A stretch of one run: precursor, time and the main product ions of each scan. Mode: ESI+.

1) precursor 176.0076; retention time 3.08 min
strong (>30%): 95.009 86.003 116.004
medium (5-30%): 104.014 77.988 125.010 86.993 146.006 76.998 95.998 97.995
weak (<5%): 127.011 86.076 105.019 107.000 74.976 109.982 77.045 152.991 108.995

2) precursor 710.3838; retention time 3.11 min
strong (>30%): 301.180 347.186 231.102
medium (5-30%): 273.185 283.169 302.184 223.096 241.124 109.101 177.089 232.104 257.153 348.188 217.124 219.101
weak (<5%): 364.216 259.170 259.135 274.190 229.122 203.109 329.177

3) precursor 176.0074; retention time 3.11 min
strong (>30%): 95.008 86.003
medium (5-30%): 104.014 146.007 116.008 76.997 96.001 105.014 125.011 116.041 90.075 109.029 100.927
weak (<5%): 107.000 138.998 125.123 79.017 87.001 79.050

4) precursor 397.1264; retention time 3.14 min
strong (>30%): 341.065 323.056 379.119
medium (5-30%): 324.055 271.059 165.020 312.060 79.018 342.070 253.048 295.062 267.075 298.051 223.081 191.035 313.069 380.118 272.071 299.052 225.052
weak (<5%): 149.060 173.020

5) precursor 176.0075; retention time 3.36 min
strong (>30%): 95.009 104.013 86.004
medium (5-30%): 116.005 96.009 77.002 147.009 86.992 79.026
weak (<5%): 87.987 136.981 129.005 117.009 74.975 107.989 134.969 125.012 138.004 102.950 152.984 121.914 87.919

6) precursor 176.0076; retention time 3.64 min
strong (>30%): 95.008 116.007 104.016 86.004
medium (5-30%): 146.012 76.998 125.012 107.995 95.991 117.999
weak (<5%): 117.004 94.987 86.993 102.954 138.006 91.979 88.931 76.967 87.873

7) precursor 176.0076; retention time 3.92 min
strong (>30%): 95.009 86.004 116.006
medium (5-30%): 146.010 96.004 104.019 86.989 78.987 81.996 88.007 85.899
weak (<5%): 118.992 158.081 86.101

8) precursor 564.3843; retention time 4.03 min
strong (>30%): 247.167 133.101 107.088 187.145 211.149 119.087 95.085 493.330 265.178
medium (5-30%): 105.067 219.170 283.196 547.371 229.162 131.085 205.161 143.084 121.103 107.045 185.135 159.083 129.071

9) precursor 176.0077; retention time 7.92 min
strong (>30%): 95.008 104.014 116.004 86.003
medium (5-30%): 76.998 125.009 146.007 106.999 86.992 96.006
weak (<5%): 137.002 117.003 107.990 99.991 97.994 94.987 77.988 118.946 134.979 85.934 115.957 110.069

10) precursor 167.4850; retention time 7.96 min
strong (>30%): 99.999 101.996 108.013
medium (5-30%): 109.005 100.989 87.007 138.017 99.011 102.969 151.995 117.018 120.979 153.957 120.005 100.938 83.988 153.939 134.951 88.960 133.987 154.946 118.923

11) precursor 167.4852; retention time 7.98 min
strong (>30%): 100.001 101.997 92.992
medium (5-30%): 91.988 100.989 109.004 108.017 133.986 103.999 120.980 83.984 148.927 108.002 88.010 121.928 90.005 90.996 137.926 78.014 138.992 139.922 102.970

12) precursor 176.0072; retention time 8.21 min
strong (>30%): 95.008 86.003 104.013 116.008
medium (5-30%): 76.997 107.000 125.011 137.000 146.007 73.988 109.985 105.009
weak (<5%): 155.939 107.983 97.993 87.005 118.994 76.981 101.980 87.929 77.985 154.971

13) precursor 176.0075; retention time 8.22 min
strong (>30%): 95.009 86.004 104.014
medium (5-30%): 116.006 95.999 76.998 146.011 77.987 102.950 86.993 109.986
weak (<5%): 86.041 99.005 107.002 89.929 108.020 118.990 89.998 125.012 98.972 85.938 72.984

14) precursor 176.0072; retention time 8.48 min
strong (>30%): 95.009 86.003 86.993 116.006
medium (5-30%): 96.005 107.000 125.010 109.988 77.995 104.012 88.984 81.111
weak (<5%): 117.005 102.947 146.007 136.999 116.967 90.920

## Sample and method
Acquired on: Maxis II HD Bruker q-TOF
Run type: standard
Material: (7E,9E)-11-oxododeca-7,9-dienoic acid
Data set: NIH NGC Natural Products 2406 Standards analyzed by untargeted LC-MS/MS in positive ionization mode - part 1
